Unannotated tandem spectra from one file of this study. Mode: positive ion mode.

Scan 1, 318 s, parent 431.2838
431.285 (100), 431.279 (55), 381.248 (34), 111.081 (34), 147.082 (31), 137.098 (29), 431.282 (28), 109.101 (27), 261.156 (27), 174.101 (24), 143.085 (19), 171.085 (7), 389.206 (6), 400.258 (5)

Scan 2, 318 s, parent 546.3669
177.115 (100), 177.110 (87), 133.087 (86), 133.091 (64), 184.123 (44), 360.747 (42), 539.339 (42), 293.948 (41), 538.363 (40), 235.154 (39), 447.790 (39), 538.866 (39), 537.861 (38), 273.193 (38), 450.939 (38), 532.010 (38), 288.694 (37), 481.719 (37), 369.826 (37), 424.822 (36), 540.680 (36), 523.779 (35), 109.065 (33), 133.089 (33), 529.349 (32), 235.156 (32), 367.241 (31), 131.107 (30)

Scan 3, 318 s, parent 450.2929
133.089 (100), 155.100 (72), 177.113 (72), 434.778 (68), 235.156 (59), 273.179 (56), 398.760 (54), 150.971 (50), 164.079 (50), 242.975 (46), 279.183 (46), 431.719 (45), 434.283 (42), 213.146 (41), 240.915 (41), 413.206 (40), 213.144 (39), 400.267 (39), 134.944 (38), 409.862 (37), 206.138 (37), 177.117 (36), 324.902 (35), 394.807 (35), 147.103 (34), 443.277 (34), 133.091 (33), 190.852 (33)

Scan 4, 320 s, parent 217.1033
217.105 (100), 217.107 (46), 180.950 (25), 134.942 (24), 130.926 (10)

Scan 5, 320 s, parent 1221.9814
1221.990 (100), 1221.968 (29), 1162.519 (9), 1000.434 (9), 1034.290 (7)

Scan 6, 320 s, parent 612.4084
133.087 (100), 612.408 (70), 612.405 (49), 604.398 (47), 133.089 (41), 612.401 (37), 603.893 (35), 131.078 (29), 612.412 (27), 287.696 (26), 256.820 (24), 417.941 (23), 604.391 (22), 376.250 (22), 250.161 (21), 532.823 (21), 103.078 (21), 610.361 (21), 324.714 (21), 131.091 (20), 294.680 (20), 411.281 (20), 288.200 (20), 338.215 (20), 382.755 (20), 514.780 (20), 133.085 (19), 177.115 (19)

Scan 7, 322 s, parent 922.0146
922.021 (100), 922.006 (80), 922.011 (68), 922.026 (36), 922.002 (27), 922.016 (27), 155.070 (14), 900.512 (13), 701.556 (12), 881.422 (12), 856.732 (11), 155.074 (11), 833.592 (10), 675.583 (10), 384.699 (9), 862.487 (9), 894.977 (9), 701.720 (7), 859.324 (6), 842.614 (5), 759.505 (5), 644.450 (4), 805.392 (4), 818.491 (4), 708.463 (4), 845.626 (3)

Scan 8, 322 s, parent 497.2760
120.082 (100), 120.084 (56), 497.280 (48), 265.161 (35), 251.144 (33), 219.151 (24), 332.200 (23), 251.142 (23), 265.158 (18), 233.130 (16), 152.107 (16), 219.154 (15), 171.060 (15), 219.156 (14), 120.080 (14), 348.106 (14), 247.146 (13), 247.143 (13), 251.147 (13), 247.148 (12), 265.156 (12), 158.138 (11), 111.083 (10), 157.134 (10), 121.088 (9), 350.218 (9), 265.153 (9), 349.116 (9)

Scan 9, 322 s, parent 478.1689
379.094 (100), 379.097 (68), 447.158 (41), 378.092 (35), 447.155 (35), 379.091 (34), 378.085 (27), 448.165 (22), 447.162 (21), 363.074 (20), 447.152 (18), 378.082 (15), 379.100 (13), 381.109 (13), 447.148 (13), 169.055 (12), 380.095 (11), 378.089 (9), 200.917 (9), 184.095 (9), 111.058 (9), 382.128 (8), 223.076 (8), 446.180 (8), 196.114 (8), 228.076 (8), 309.088 (8), 335.084 (8)

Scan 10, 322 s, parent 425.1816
308.069 (100), 377.137 (55), 308.072 (54), 309.077 (53), 394.167 (44), 394.163 (43), 309.074 (39), 309.083 (29), 294.048 (29), 394.170 (29), 309.080 (27), 308.064 (26), 308.061 (24), 308.067 (24), 310.084 (19), 326.094 (19), 376.128 (18), 394.160 (17), 425.180 (17), 265.063 (16), 194.053 (16), 293.047 (16), 362.111 (16), 394.179 (16), 293.044 (16), 293.038 (15), 307.086 (15), 169.082 (15)

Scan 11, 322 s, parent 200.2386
200.241 (100), 200.238 (83), 200.236 (13), 116.144 (11), 116.146 (4), 198.247 (4), 116.147 (2)

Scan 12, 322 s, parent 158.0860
158.086 (100), 158.084 (81), 130.065 (72), 115.053 (53), 130.067 (39), 103.057 (36), 142.068 (36), 143.074 (33), 142.064 (23), 132.079 (22), 131.071 (21), 144.055 (21), 133.072 (19), 106.069 (19), 115.057 (19), 104.051 (18), 114.048 (18), 114.032 (17), 158.082 (17), 158.088 (17), 130.072 (17), 143.072 (17), 141.058 (16), 117.062 (15), 118.068 (15), 142.070 (15), 103.055 (15), 116.050 (15)

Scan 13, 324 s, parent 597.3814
595.349 (100), 597.387 (70), 595.346 (51), 556.595 (36), 293.179 (35), 597.383 (35), 469.269 (32), 103.039 (32), 562.989 (32), 498.828 (31), 326.216 (31), 129.090 (30), 442.296 (29), 316.694 (29), 589.403 (29), 591.354 (29), 595.820 (29), 437.818 (28), 155.004 (27), 265.168 (26), 147.105 (26), 165.117 (26), 476.775 (25), 164.926 (24), 340.229 (24), 383.237 (23), 501.663 (22), 206.113 (21)

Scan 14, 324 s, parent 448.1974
417.183 (100), 417.179 (60), 448.198 (54), 418.180 (33), 107.049 (28), 108.060 (25), 108.057 (22), 348.112 (21), 118.042 (19), 418.187 (17), 416.173 (16), 347.075 (15), 417.176 (14), 347.072 (13), 402.160 (13), 307.124 (13), 349.113 (13), 350.132 (13), 196.116 (12), 418.190 (11), 350.129 (11), 349.116 (11), 416.157 (10), 380.144 (10), 204.101 (10), 350.123 (10), 416.150 (10), 419.189 (9)

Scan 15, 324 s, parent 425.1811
308.069 (100), 309.074 (98), 309.080 (51), 308.067 (46), 377.137 (41), 377.143 (30), 293.044 (29), 377.140 (28), 309.069 (23), 376.131 (21), 293.047 (20), 394.167 (20), 222.043 (19), 309.077 (18), 308.072 (15), 309.072 (14), 377.134 (14), 308.061 (14), 397.099 (14), 325.096 (13), 208.069 (13), 394.160 (13), 310.086 (12), 206.072 (12), 251.041 (12), 220.053 (12), 237.067 (12), 266.059 (11)

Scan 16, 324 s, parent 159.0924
115.057 (100), 115.055 (60), 143.074 (52), 159.093 (50), 157.076 (29), 159.091 (27), 103.057 (23), 115.058 (20), 116.050 (20), 105.046 (19), 103.055 (18), 115.065 (17), 130.067 (16), 106.066 (15), 144.098 (15), 117.062 (14), 157.080 (13), 132.081 (13), 140.056 (13), 143.078 (13), 116.059 (12), 119.059 (12), 106.064 (12), 117.071 (12), 143.072 (12), 143.076 (12), 113.047 (11), 114.050 (11)

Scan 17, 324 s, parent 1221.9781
1221.996 (100), 1222.018 (17), 1222.112 (7), 1221.747 (3)

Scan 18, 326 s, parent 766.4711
766.480 (100), 133.087 (73), 103.076 (48), 351.242 (40), 748.310 (32), 458.673 (20), 331.179 (17), 367.235 (17), 749.456 (7), 258.922 (6)

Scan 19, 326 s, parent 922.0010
922.006 (100), 922.002 (60), 922.011 (57), 921.997 (34), 761.383 (19), 492.657 (12), 820.518 (12), 702.536 (10), 622.039 (10), 812.394 (7), 215.139 (6), 880.287 (3)

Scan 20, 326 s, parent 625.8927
133.087 (100), 191.132 (70), 624.351 (68), 618.909 (61), 133.089 (60), 309.197 (51), 302.704 (49), 133.085 (46), 427.278 (43), 222.156 (42), 618.886 (42), 133.094 (41), 309.730 (41), 133.100 (38), 102.071 (37), 161.117 (36), 610.876 (36), 102.069 (35), 374.251 (34), 105.080 (34), 353.731 (34), 342.252 (33), 292.146 (32), 466.767 (32), 543.844 (31), 601.128 (30), 102.068 (29), 512.066 (29)

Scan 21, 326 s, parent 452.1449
367.062 (100), 386.086 (58), 368.065 (56), 383.083 (49), 384.086 (48), 119.026 (48), 384.092 (41), 369.063 (30), 365.103 (25), 435.130 (24), 369.054 (23), 452.144 (19), 385.080 (18), 107.051 (17), 233.026 (16), 323.039 (16), 388.107 (16), 410.973 (13), 168.078 (13), 382.112 (10), 308.050 (6), 364.231 (6), 198.124 (6), 369.370 (3), 435.239 (3)

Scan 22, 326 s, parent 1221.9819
1221.996 (100), 1221.979 (41), 943.299 (11), 1113.214 (7), 1121.962 (5), 411.194 (5), 1041.443 (5), 1046.252 (4), 1080.847 (4)

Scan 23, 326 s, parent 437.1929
366.127 (100), 337.115 (78), 336.114 (71), 108.057 (66), 366.121 (62), 107.049 (61), 205.075 (57), 339.108 (47), 337.106 (43), 165.039 (39), 294.732 (37), 370.142 (35), 377.901 (35), 108.041 (35), 108.059 (35), 437.190 (34), 366.124 (31), 353.098 (30), 309.077 (30), 204.051 (29), 281.981 (29), 415.844 (28), 157.086 (27), 205.107 (27), 97.104 (26), 351.156 (26), 144.985 (25), 162.075 (24)

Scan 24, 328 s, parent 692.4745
692.478 (100), 692.474 (69), 147.101 (50), 103.078 (49), 103.076 (45), 133.089 (35), 409.239 (34), 692.482 (34), 101.066 (30), 102.069 (30), 692.466 (28), 175.099 (27), 101.061 (27), 177.117 (27), 675.447 (25), 533.162 (25), 117.094 (24), 148.107 (24), 101.058 (23), 221.133 (23), 368.238 (22), 640.289 (21), 675.422 (20), 675.455 (20), 676.511 (20), 395.281 (20), 103.079 (19), 308.142 (19)

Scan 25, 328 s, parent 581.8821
133.087 (100), 133.091 (72), 389.758 (52), 576.705 (44), 147.101 (41), 574.877 (41), 221.144 (40), 102.069 (39), 575.885 (37), 576.363 (37), 297.192 (35), 177.113 (34), 265.168 (31), 99.047 (29), 565.072 (28), 402.274 (27), 580.327 (26), 469.026 (24), 504.350 (23), 392.020 (23), 133.089 (22), 456.284 (19), 362.009 (16), 124.082 (15), 223.099 (12), 103.049 (5), 312.116 (5)

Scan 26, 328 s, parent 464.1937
433.178 (100), 365.076 (88), 336.074 (68), 364.110 (47), 364.107 (44), 108.059 (43), 433.184 (42), 364.101 (36), 433.155 (36), 433.171 (33), 433.138 (33), 434.178 (31), 434.175 (29), 434.181 (28), 108.057 (27), 108.056 (25), 123.084 (24), 396.098 (24), 223.076 (23), 272.976 (23), 157.078 (22), 156.084 (22), 200.057 (21), 250.068 (21), 433.128 (21), 336.080 (20), 394.113 (20), 406.223 (20)

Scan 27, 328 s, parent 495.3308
133.089 (100), 103.078 (76), 221.140 (53), 455.288 (46), 133.091 (46), 203.780 (43), 229.144 (42), 102.068 (37), 257.178 (37), 258.164 (37), 265.166 (37), 326.879 (37), 294.187 (36), 237.065 (35), 226.152 (34), 101.063 (33), 331.728 (33), 316.702 (33), 473.259 (32), 206.138 (31), 415.760 (31), 360.744 (31), 133.085 (30), 193.142 (29), 219.163 (29), 446.297 (29), 486.831 (29), 99.084 (29)

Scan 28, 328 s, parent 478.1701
447.152 (100), 378.076 (81), 378.085 (78), 379.094 (69), 378.089 (69), 379.088 (57), 446.190 (57), 171.056 (49), 478.174 (47), 447.145 (44), 194.075 (44), 172.064 (43), 171.058 (43), 447.165 (43), 447.158 (41), 417.154 (39), 380.104 (37), 447.162 (37), 378.079 (36), 168.095 (36), 381.121 (36), 447.148 (35), 378.082 (35), 418.158 (35), 142.066 (34), 410.112 (34), 379.097 (33), 380.098 (33)

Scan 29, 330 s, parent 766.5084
766.520 (100), 133.087 (38), 191.121 (36), 129.094 (25), 498.133 (22), 379.242 (21), 133.085 (20), 177.117 (20), 203.097 (19), 423.321 (17), 766.498 (17), 351.248 (17), 424.509 (12), 615.396 (9), 764.469 (7)

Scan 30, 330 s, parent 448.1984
417.183 (100), 418.180 (24), 448.198 (23), 348.109 (16), 349.116 (14), 448.205 (13), 350.135 (10), 133.056 (10), 380.101 (10), 119.049 (9), 118.044 (9), 235.101 (8), 214.077 (8), 418.193 (8), 111.056 (7), 348.115 (7), 387.164 (7), 374.163 (7), 416.173 (7), 419.189 (7), 382.121 (7), 104.112 (6), 332.094 (6), 416.150 (6), 386.170 (6), 118.955 (5), 385.158 (5)

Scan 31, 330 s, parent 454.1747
294.054 (100), 294.051 (89), 295.065 (47), 454.173 (43), 294.048 (42), 355.096 (42), 266.057 (42), 266.059 (37), 172.062 (37), 211.075 (37), 454.176 (32), 171.058 (32), 294.056 (31), 195.062 (31), 223.038 (31), 293.071 (29), 337.065 (29), 196.061 (28), 195.056 (26), 324.079 (26), 337.083 (26), 364.110 (26), 355.093 (26), 308.067 (26), 407.132 (26), 394.138 (25), 157.047 (25), 196.063 (24)

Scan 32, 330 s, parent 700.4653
700.456 (100), 700.460 (76), 133.087 (68), 102.069 (59), 700.464 (43), 133.085 (32), 129.094 (26), 228.148 (20), 102.068 (19), 124.084 (19), 177.119 (19), 611.885 (19), 700.469 (17), 117.093 (17), 499.828 (17), 100.072 (16), 116.086 (16), 133.089 (16), 698.947 (16), 118.082 (15), 129.092 (15), 131.093 (15), 280.184 (15), 124.082 (15), 659.038 (15), 323.215 (14), 624.398 (14), 700.473 (14)

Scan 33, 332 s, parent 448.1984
448.198 (100), 416.176 (74), 416.173 (61), 416.179 (54), 417.176 (44), 416.163 (37), 448.201 (33), 108.057 (32), 417.179 (25), 384.154 (19), 109.053 (18), 364.110 (17), 416.096 (16), 416.150 (16), 347.102 (15), 418.180 (15), 364.107 (14), 416.183 (14), 448.205 (13), 347.105 (13), 275.089 (12), 315.079 (12), 108.056 (12), 340.159 (11), 179.093 (10), 385.152 (9), 417.961 (8), 415.947 (5)

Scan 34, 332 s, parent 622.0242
622.027 (100), 622.031 (84), 445.869 (9), 125.994 (8), 556.812 (8), 592.596 (8), 244.927 (7), 401.811 (5), 555.656 (4), 553.836 (3), 547.968 (2)

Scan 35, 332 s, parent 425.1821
309.077 (100), 308.067 (91), 308.069 (72), 308.072 (67), 408.159 (52), 309.074 (50), 394.167 (47), 309.072 (42), 394.170 (38), 363.140 (33), 310.081 (33), 283.072 (32), 293.036 (28), 308.064 (28), 376.128 (28), 377.137 (26), 310.084 (24), 369.139 (21), 195.058 (20), 326.085 (20), 293.041 (20), 308.885 (19), 222.045 (18), 196.065 (18), 266.059 (17), 376.134 (17), 384.972 (17), 238.064 (16)

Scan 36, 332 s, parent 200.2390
200.241 (100), 116.146 (7), 117.149 (1)

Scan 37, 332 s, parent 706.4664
706.466 (100), 706.458 (54), 134.092 (53), 706.462 (50), 129.092 (42), 247.148 (42), 496.967 (31), 103.078 (30), 689.433 (28), 263.155 (27), 523.356 (27), 178.119 (26), 706.475 (25), 517.206 (20), 434.903 (15), 691.443 (13), 323.107 (9)

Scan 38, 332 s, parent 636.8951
133.091 (100), 102.068 (77), 511.322 (76), 295.193 (75), 286.197 (74), 133.085 (71), 636.890 (70), 634.914 (69), 162.103 (68), 333.224 (66), 308.708 (64), 397.253 (61), 405.774 (61), 634.420 (61), 309.197 (60), 133.089 (56), 627.418 (56), 323.209 (54), 115.068 (49), 626.413 (49), 634.922 (49), 117.094 (47), 634.906 (47), 627.414 (46), 309.711 (44), 177.115 (44), 529.858 (43), 636.898 (43)

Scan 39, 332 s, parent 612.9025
133.089 (100), 133.087 (78), 102.069 (67), 604.387 (43), 603.897 (43), 612.909 (40), 188.105 (34), 612.905 (32), 513.329 (27), 604.892 (27), 427.268 (27), 595.384 (27), 177.113 (26), 375.739 (26), 603.890 (25), 302.698 (24), 485.810 (23), 602.896 (23), 214.139 (23), 266.186 (23), 405.287 (22), 131.071 (22), 397.764 (21), 213.148 (21), 382.755 (21), 103.078 (20), 151.088 (20), 189.114 (20)

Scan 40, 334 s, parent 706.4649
706.471 (100), 706.462 (80), 706.458 (54), 706.466 (41), 706.475 (29), 117.055 (27), 101.060 (22), 689.433 (21), 103.070 (19), 689.429 (19), 117.060 (17), 101.064 (16), 103.076 (15), 161.086 (14), 145.088 (13), 131.075 (12), 318.076 (12), 689.442 (12), 704.443 (12), 103.041 (11), 689.437 (11), 131.071 (11), 307.174 (11), 117.057 (11), 691.227 (9), 526.332 (9), 687.257 (8), 147.100 (8)

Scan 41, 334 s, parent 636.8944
634.930 (100), 636.898 (91), 636.902 (87), 243.155 (61), 634.922 (53), 235.156 (48), 634.934 (41), 636.894 (41), 626.916 (35), 298.171 (35), 103.075 (32), 626.413 (31), 347.234 (30), 200.133 (29), 312.202 (29), 626.912 (29), 458.281 (28), 235.154 (28), 102.069 (28), 249.170 (28), 276.157 (27), 634.902 (27), 634.910 (27), 455.292 (26), 634.942 (26), 192.136 (26), 516.305 (26), 596.955 (26)

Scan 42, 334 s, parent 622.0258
622.027 (100), 622.031 (84), 622.035 (46), 622.023 (31), 477.245 (16), 106.046 (14), 595.816 (13), 121.982 (13), 609.362 (11), 579.083 (11), 228.917 (9), 259.838 (9), 527.623 (8), 186.830 (8), 491.732 (8), 537.623 (8), 381.955 (8), 145.020 (7), 164.926 (5), 392.740 (4), 571.634 (4), 575.825 (3)

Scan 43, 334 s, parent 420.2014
320.117 (100), 389.188 (75), 389.191 (48), 130.067 (39), 389.185 (39), 420.206 (24), 389.194 (23), 108.057 (21), 320.120 (21), 390.195 (21), 320.114 (20), 390.192 (15), 108.059 (15), 390.198 (14), 108.056 (14), 157.076 (13), 192.063 (12), 130.065 (12), 390.189 (12), 130.069 (12), 198.129 (11), 109.063 (11), 198.131 (8), 321.125 (8), 391.198 (7), 390.186 (7), 322.119 (7), 169.092 (6)

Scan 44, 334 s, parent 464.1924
433.178 (100), 364.107 (70), 464.196 (52), 108.056 (50), 434.181 (37), 464.189 (21), 365.109 (21), 157.078 (13), 336.077 (13), 201.062 (9), 278.104 (7), 171.062 (7), 365.118 (7), 233.084 (7), 340.110 (7), 394.123 (7), 202.054 (6), 349.057 (6), 200.060 (6), 308.142 (6), 418.190 (5), 307.072 (5), 122.073 (5), 346.163 (5)

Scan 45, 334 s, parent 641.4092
632.901 (100), 639.373 (73), 641.417 (66), 396.715 (61), 221.144 (50), 639.881 (40), 101.060 (39), 133.087 (38), 641.409 (38), 633.398 (37), 474.762 (36), 307.177 (34), 589.392 (31), 639.877 (30), 161.084 (29), 296.209 (29), 118.085 (28), 219.126 (28), 480.824 (28), 488.737 (27), 133.089 (26), 221.142 (26), 468.841 (25), 395.228 (25), 250.166 (24), 609.030 (20), 497.865 (19), 509.619 (15)

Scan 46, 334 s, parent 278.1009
278.104 (100), 105.070 (33), 142.051 (33), 109.104 (31), 106.041 (28), 142.057 (26), 201.129 (24), 235.101 (23), 278.099 (22), 237.084 (21), 278.101 (19), 95.091 (19), 169.057 (15)

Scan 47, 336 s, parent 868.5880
103.078 (100), 868.586 (81), 133.087 (76), 868.591 (50), 129.092 (47), 101.060 (34), 337.228 (33), 133.091 (32), 868.596 (32), 133.089 (32), 147.103 (31), 498.306 (28), 163.098 (28), 117.055 (25), 133.094 (23), 805.383 (22), 174.126 (21), 205.148 (21), 367.235 (21), 866.566 (20), 868.582 (17), 793.507 (13), 866.422 (6)

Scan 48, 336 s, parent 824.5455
133.091 (100), 101.061 (70), 133.087 (67), 191.129 (47), 101.064 (43), 411.262 (42), 177.117 (41), 129.092 (41), 161.082 (41), 117.055 (39), 175.097 (39), 133.089 (38), 824.551 (37), 101.058 (35), 134.093 (34), 162.119 (33), 205.109 (32), 103.071 (31), 103.076 (30), 824.556 (27), 499.344 (27), 824.547 (27), 219.123 (26), 808.516 (18)

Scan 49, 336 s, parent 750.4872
750.491 (100), 750.486 (72), 750.482 (44), 750.478 (31), 733.458 (19), 129.094 (14), 134.088 (14), 750.495 (13), 101.063 (13), 133.091 (13), 637.385 (13), 191.129 (12), 117.057 (12), 103.042 (11), 260.161 (11), 351.206 (11), 104.081 (11), 117.093 (10), 129.108 (10), 525.331 (10), 748.470 (9), 102.065 (9), 455.288 (9), 133.089 (8), 309.183 (8), 147.101 (8), 734.464 (8), 161.082 (5)

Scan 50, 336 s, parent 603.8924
593.689 (100), 597.387 (96), 133.087 (95), 301.696 (88), 272.175 (78), 326.867 (75), 279.183 (72), 602.322 (69), 376.235 (68), 162.109 (67), 200.024 (63), 317.710 (63), 259.173 (61), 565.876 (60), 450.291 (57), 324.711 (56), 287.696 (55), 413.273 (54), 576.371 (54), 597.375 (54), 102.071 (50), 254.143 (50), 228.146 (49), 596.889 (49), 103.076 (48), 115.077 (47), 543.023 (46), 252.172 (45)

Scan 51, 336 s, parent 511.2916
120.082 (100), 120.084 (60), 265.158 (33), 120.080 (27), 511.290 (27), 265.161 (18), 238.078 (9), 511.294 (8), 265.156 (8), 121.083 (8), 247.143 (7), 394.220 (7), 511.286 (7), 479.173 (7), 395.199 (6), 412.217 (6), 493.289 (6), 219.149 (6), 511.297 (6), 367.223 (5), 295.147 (5), 121.087 (5), 346.210 (5), 121.085 (5), 412.230 (5), 394.204 (4), 395.218 (4), 413.228 (4)

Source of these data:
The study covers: Penicillium atramentosum, Vibrio cholerae O1 biovar El Tor
Mass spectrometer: timsTOF fleX
Preparation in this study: LC-TIMS-MS/MS and MALDI-TIMS-qTOF imaging on a timsTOF fleX; samples at 1 mg/mL in methanol.
Method: timsTOF fleX
Data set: TIMSCONVERT Raw Data LC-TIMS-MS/MS MALDI-TIMS-qTOF-DD MAALDI-TIMS-qTOF-IMS
Tags: timsconvert, penicillium, vibrio cholerae
Repository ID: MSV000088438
